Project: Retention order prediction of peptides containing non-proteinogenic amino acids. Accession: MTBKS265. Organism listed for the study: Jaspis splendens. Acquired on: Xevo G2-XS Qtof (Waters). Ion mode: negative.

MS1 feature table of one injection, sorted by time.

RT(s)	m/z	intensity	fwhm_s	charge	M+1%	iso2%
427	219.848	3.8e2	2	-	-	-
428	255.070	3.5e2	2	-	-	-
428	402.914	2.9e2	1	-	-	-
428	240.077	4.3e2	1	-	-	-
428	201.152	3.9e2	4	-	-	-
428	257.823	3.2e2	1	-	-	-
428	257.079	3.1e2	1	-	-	-
428	227.166	2.9e2	1	-	-	-
429	827.500	3.2e2	1	-	-	-
429	160.839	3.1e2	1	-	-	-
429	607.023	2.7e2	1	-	-	-
429	255.819	2.6e2	1	-	-	-
429	257.084	4.1e2	2	-	-	-
429	604.015	4.6e2	2	-	-	-
429	403.907	3.1e2	1	-	-	-
429	857.498	3.7e2	1	-	-	-
429	100.933	2.8e2	1	-	-	-
430	162.840	2.8e2	1	-	-	-
430	160.841	3.1e2	2	-	-	-
430	604.026	4.7e2	1	-	-	-
430	605.017	4.1e2	1	-	-	-
430	201.147	3.2e2	1	-	-	-
431	116.935	4.0e2	1	-	-	-
431	255.069	4.0e2	1	-	-	-
431	219.848	3.9e2	1	-	-	-
432	399.922	3.0e2	1	1	35	-
432	185.118	3.0e2	0	-	-	-
433	201.150	4.5e2	1	-	-	-
433	199.813	3.1e2	1	-	-	-
433	239.070	6.0e2	1	-	-	-
433	215.167	3.2e2	1	-	-	-
434	239.079	2.8e2	1	-	-	-
435	239.073	4.0e2	1	-	-	-
435	201.149	4.1e2	1	-	-	-
436	857.508	2.6e2	2	-	-	-
437	187.940	2.8e2	2	-	-	-
438	325.188	2.8e2	2	-	-	-
439	215.165	4.7e2	1	-	-	-
440	199.807	6.4e2	2	-	-	-
440	100.934	2.7e2	1	-	-	-
